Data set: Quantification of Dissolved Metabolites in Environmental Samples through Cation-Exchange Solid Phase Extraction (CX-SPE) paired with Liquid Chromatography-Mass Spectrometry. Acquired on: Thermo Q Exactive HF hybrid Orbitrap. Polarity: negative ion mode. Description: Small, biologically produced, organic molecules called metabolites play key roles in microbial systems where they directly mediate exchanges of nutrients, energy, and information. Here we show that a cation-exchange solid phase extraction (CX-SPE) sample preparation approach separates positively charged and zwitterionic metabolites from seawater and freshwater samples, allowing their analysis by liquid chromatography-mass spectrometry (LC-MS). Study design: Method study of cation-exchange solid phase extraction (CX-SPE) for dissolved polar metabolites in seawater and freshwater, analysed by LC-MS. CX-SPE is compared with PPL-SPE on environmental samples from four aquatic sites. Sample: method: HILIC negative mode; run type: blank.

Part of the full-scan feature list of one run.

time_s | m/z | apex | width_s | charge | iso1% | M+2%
511 | 137.035 | 4.4e5 | 4 | - | - | -
511 | 184.062 | 4.4e5 | 4 | - | - | -
511 | 121.040 | 4.0e5 | 4 | - | - | -
511 | 225.089 | 3.9e5 | 6 | - | - | -
511 | 111.019 | 3.9e5 | 4 | - | - | -
511 | 185.083 | 3.8e5 | 4 | - | - | -
511 | 149.046 | 3.8e5 | 4 | - | - | -
511 | 187.062 | 3.8e5 | 4 | - | - | -
511 | 128.034 | 3.7e5 | 4 | - | - | -
511 | 138.066 | 3.6e5 | 9 | - | - | -
511 | 96.008 | 3.6e5 | 7 | - | - | -
511 | 216.089 | 3.5e5 | 4 | - | - | -
511 | 110.035 | 3.5e5 | 20 | - | - | -
511 | 160.051 | 3.5e5 | 4 | - | - | -
511 | 152.046 | 3.4e5 | 5 | - | - | -
511 | 201.078 | 3.4e5 | 4 | - | - | -
511 | 108.056 | 3.3e5 | 8 | - | - | -
511 | 125.035 | 3.2e5 | 7 | - | - | -
511 | 113.035 | 3.2e5 | 7 | - | - | -
514 | 122.035 | 4.1e5 | 5 | - | - | -
514 | 61.001 | 3.3e5 | 9 | - | - | -
515 | 92.024 | 5.5e5 | 20 | - | - | -
517 | 152.002 | 6.8e5 | 9 | - | - | -
520 | 65.013 | 4.6e5 | 19 | - | - | -
522 | 232.925 | 5.1e5 | 15 | - | - | -
523 | 167.997 | 1.4e6 | 9 | 1 | 3 | 4
523 | 165.981 | 7.7e5 | 9 | - | - | -
530 | 79.956 | 6.8e5 | 6 | - | - | -
531 | 61.996 | 3.6e5 | 45 | - | - | -
531 | 311.952 | 3.8e5 | 10 | 1 | 13 | -
532 | 137.986 | 6.3e7 | 11 | 1 | 2 | 5
532 | 120.959 | 2.6e6 | 11 | 1 | 2 | 4
532 | 159.968 | 7.2e5 | 10 | - | - | -
532 | 349.075 | 4.3e5 | 9 | 1 | 10 | -
533 | 138.985 | 4.1e5 | 10 | - | - | -
533 | 298.963 | 3.3e5 | 10 | - | - | -
535 | 94.979 | 2.7e7 | 668 | - | - | -
536 | 61.001 | 4.8e5 | 45 | - | - | -
539 | 65.013 | 7.1e5 | 22 | - | - | -
539 | 110.035 | 3.3e5 | 29 | - | - | -
541 | 123.970 | 4.1e5 | 11 | - | - | -
553 | 208.934 | 1.4e6 | 11 | - | - | -
554 | 286.912 | 6.0e5 | 10 | - | - | -
554 | 246.057 | 6.0e5 | 11 | 1 | 9 | 33
554 | 210.931 | 5.8e5 | 11 | - | - | -
556 | 137.986 | 1.4e6 | 4 | - | - | -
556 | 121.051 | 6.6e5 | 14 | 1 | 7 | -
556 | 66.009 | 3.6e5 | 5 | - | - | -
556 | 122.035 | 3.5e5 | 4 | - | - | -
558 | 88.003 | 1.5e6 | 8 | - | - | -
558 | 187.097 | 3.6e5 | 24 | 1 | 11 | -
562 | 80.964 | 1.2e6 | 15 | - | - | -
564 | 76.969 | 3.4e6 | 678 | - | - | -
584 | 82.029 | 3.6e5 | 36 | - | - | -
590 | 100.985 | 4.8e5 | 72 | - | - | -
604 | 96.976 | 9.1e5 | 95 | - | - | -
607 | 230.013 | 1.8e6 | 9 | 1 | 9 | 5
611 | 107.035 | 3.7e6 | 5 | 1 | 4 | -
611 | 132.056 | 2.1e6 | 6 | 1 | 8 | -
611 | 121.051 | 1.3e6 | 5 | - | - | -
611 | 145.051 | 1.1e6 | 7 | 1 | 9 | 6
611 | 91.029 | 9.8e5 | 17 | - | - | -
611 | 131.035 | 9.5e5 | 4 | - | - | -
611 | 118.040 | 8.7e5 | 4 | 1 | 4 | -
611 | 171.067 | 8.1e5 | 4 | - | - | -
611 | 157.051 | 7.7e5 | 4 | 1 | 8 | -
611 | 133.051 | 7.6e5 | 4 | - | - | -
611 | 120.056 | 7.4e5 | 9 | - | - | -
611 | 134.035 | 7.2e5 | 5 | 1 | 7 | -
611 | 122.035 | 7.0e5 | 5 | - | - | -
611 | 148.051 | 6.9e5 | 6 | 1 | 9 | -
611 | 159.067 | 6.7e5 | 4 | - | - | -
611 | 130.040 | 6.2e5 | 10 | 1 | 5 | -
611 | 249.977 | 5.9e5 | 10 | - | - | -
611 | 163.062 | 5.6e5 | 8 | - | - | -
611 | 90.009 | 5.5e5 | 4 | - | - | -
611 | 136.051 | 5.4e5 | 9 | - | - | -
611 | 147.067 | 5.2e5 | 5 | 1 | 10 | 8
611 | 175.062 | 5.0e5 | 5 | - | - | -
611 | 173.083 | 4.5e5 | 4 | - | - | -
611 | 150.066 | 4.2e5 | 8 | - | - | -
611 | 119.024 | 4.0e5 | 4 | - | - | -
611 | 186.078 | 3.9e5 | 7 | - | - | -
611 | 162.067 | 3.7e5 | 6 | - | - | -
611 | 132.867 | 3.6e5 | 4 | - | - | -
611 | 135.067 | 3.4e5 | 5 | - | - | -
611 | 189.078 | 3.3e5 | 8 | - | - | -
611 | 200.094 | 3.3e5 | 4 | - | - | -
611 | 199.007 | 3.2e5 | 5 | - | - | -
612 | 61.987 | 3.5e6 | 15 | - | - | -
612 | 137.986 | 1.1e6 | 4 | - | - | -
612 | 66.009 | 4.6e5 | 6 | - | - | -
612 | 72.992 | 3.9e5 | 4 | - | - | -
612 | 179.057 | 3.7e5 | 4 | - | - | -
612 | 114.019 | 3.4e5 | 4 | - | - | -
617 | 128.032 | 1.7e6 | 11 | 1 | 3 | 5
621 | 95.975 | 6.9e5 | 9 | - | - | -
627 | 61.001 | 3.9e5 | 10 | - | - | -
630 | 129.018 | 1.2e6 | 15 | 1 | 6 | -
631 | 85.028 | 3.4e5 | 18 | - | - | -
632 | 61.996 | 3.4e5 | 29 | - | - | -
639 | 61.987 | 2.1e6 | 43 | - | - | -
639 | 153.981 | 9.4e5 | 10 | - | - | -
650 | 195.051 | 1.1e6 | 13 | 1 | 7 | -
650 | 232.925 | 8.4e5 | 146 | - | - | -
650 | 173.957 | 5.3e5 | 147 | - | - | -
651 | 115.003 | 1.6e6 | 13 | 1 | 5 | -
652 | 71.013 | 3.5e5 | 11 | - | - | -
654 | 143.034 | 7.3e5 | 10 | 1 | 8 | -
670 | 190.991 | 3.3e5 | 16 | 2 | 23 | -
673 | 96.976 | 9.4e5 | 181 | - | - | -
677 | 95.979 | 1.4e6 | 660 | - | - | -
682 | 351.041 | 1.7e6 | 21 | 1 | 12 | 2
692 | 121.028 | 7.8e5 | 12 | 1 | 8 | -
693 | 165.019 | 2.1e6 | 12 | 1 | 8 | -
700 | 61.000 | 4.4e5 | 20 | - | - | -
700 | 61.996 | 3.5e5 | 35 | - | - | -
701 | 174.954 | 3.7e5 | 200 | - | - | -
713 | 154.947 | 2.2e6 | 157 | - | - | -
719 | 61.987 | 2.2e6 | 53 | - | - | -
722 | 172.957 | 5.3e6 | 165 | - | - | -
730 | 229.018 | 1.3e6 | 10 | 1 | 9 | 5
731 | 145.051 | 9.2e5 | 10 | 1 | 6 | 3
731 | 91.029 | 9.2e5 | 30 | 1 | 7 | -
731 | 65.013 | 7.6e5 | 10 | - | - | -
731 | 92.024 | 6.2e5 | 11 | - | - | -
731 | 131.036 | 4.9e5 | 10 | - | - | -
731 | 133.051 | 4.1e5 | 10 | - | - | -
731 | 66.009 | 3.2e5 | 11 | - | - | -
733 | 111.970 | 1.1e6 | 10 | - | - | -
735 | 61.001 | 4.1e5 | 38 | - | - | -
740 | 116.927 | 4.3e5 | 9 | - | - | -
741 | 90.009 | 3.4e5 | 5 | - | - | -
758 | 61.987 | 2.0e6 | 60 | - | - | -
759 | 389.126 | 3.8e5 | 12 | - | - | -
761 | 353.150 | 4.0e6 | 12 | 1 | 1 | 2
761 | 352.146 | 5.6e5 | 11 | - | - | -
762 | 147.029 | 4.1e5 | 45 | 1 | 7 | -
765 | 117.018 | 3.5e5 | 17 | 1 | 7 | -
766 | 121.043 | 8.3e6 | 11 | 1 | 4 | 1
766 | 77.053 | 6.1e5 | 10 | - | - | -
767 | 171.015 | 6.6e5 | 12 | - | - | -
780 | 65.013 | 5.4e5 | 4 | - | - | -
780 | 131.035 | 4.6e5 | 5 | 1 | 7 | 24
780 | 136.051 | 4.3e5 | 8 | - | - | -
780 | 134.035 | 3.9e5 | 5 | - | - | -
780 | 118.040 | 3.6e5 | 5 | - | - | -
780 | 133.051 | 3.2e5 | 5 | - | - | -
784 | 228.932 | 5.7e5 | 95 | - | - | -
787 | 122.967 | 3.9e5 | 262 | - | - | -
794 | 103.003 | 4.7e5 | 15 | - | - | -
801 | 133.013 | 2.3e6 | 29 | - | - | -
804 | 165.019 | 1.2e6 | 23 | 1 | 9 | -
805 | 188.939 | 3.7e5 | 170 | - | - | -
818 | 162.959 | 5.3e5 | 160 | - | - | -
826 | 131.035 | 3.4e5 | 38 | - | - | -
830 | 65.013 | 4.7e5 | 11 | - | - | -
832 | 61.987 | 1.7e6 | 48 | - | - | -
838 | 95.979 | 7.1e5 | 13 | - | - | -
839 | 91.029 | 7.5e5 | 43 | - | - | -
839 | 135.944 | 5.4e5 | 191 | - | - | -
839 | 96.976 | 4.8e5 | 24 | - | - | -
839 | 131.035 | 4.0e5 | 12 | - | - | -
840 | 61.987 | 1.6e6 | 46 | - | - | -
860 | 99.988 | 7.7e6 | 14 | 1 | 1 | -
860 | 171.983 | 3.7e5 | 16 | - | - | -
861 | 200.986 | 3.7e7 | 14 | 1 | 8 | 4
861 | 155.988 | 3.5e6 | 15 | 1 | 7 | 5
861 | 100.490 | 6.2e5 | 14 | - | - | -
861 | 61.001 | 5.6e5 | 20 | - | - | -
861 | 374.952 | 3.9e5 | 12 | 1 | 16 | -
861 | 79.956 | 3.8e5 | 17 | - | - | -
862 | 424.963 | 3.6e5 | 10 | - | - | -
863 | 262.961 | 3.7e5 | 16 | - | - | -
864 | 222.968 | 7.0e5 | 17 | 1 | 9 | 5
880 | 288.950 | 4.6e5 | 12 | - | - | -
885 | 88.987 | 6.5e6 | 18 | 1 | 2 | -
886 | 65.013 | 6.4e5 | 15 | - | - | -
886 | 92.024 | 5.2e5 | 21 | - | - | -
886 | 122.035 | 3.4e5 | 10 | - | - | -
893 | 138.970 | 1.3e7 | 12 | 1 | 2 | 4
893 | 79.956 | 1.1e6 | 11 | - | - | -
894 | 118.941 | 2.4e6 | 17 | - | - | -
894 | 97.958 | 5.2e5 | 12 | - | - | -
894 | 196.923 | 3.5e5 | 11 | - | - | -
895 | 96.959 | 5.7e7 | 13 | 1 | 0 | 5
895 | 174.937 | 5.0e5 | 9 | - | - | -
896 | 194.927 | 3.9e6 | 11 | - | - | -
896 | 61.987 | 1.3e6 | 6 | - | - | -
896 | 95.979 | 7.1e5 | 104 | - | - | -
896 | 61.996 | 3.8e5 | 32 | - | - | -
897 | 216.909 | 1.3e6 | 15 | - | - | -
897 | 252.915 | 6.9e5 | 13 | - | - | -
902 | 61.987 | 1.3e6 | 10 | - | - | -
902 | 216.981 | 7.5e5 | 15 | 1 | 8 | 5
904 | 96.976 | 4.7e5 | 125 | - | - | -
905 | 158.934 | 3.5e5 | 53 | - | - | -
915 | 172.957 | 1.2e6 | 162 | - | - | -
924 | 154.947 | 4.4e5 | 129 | - | - | -
929 | 122.035 | 3.5e5 | 11 | 1 | 6 | -
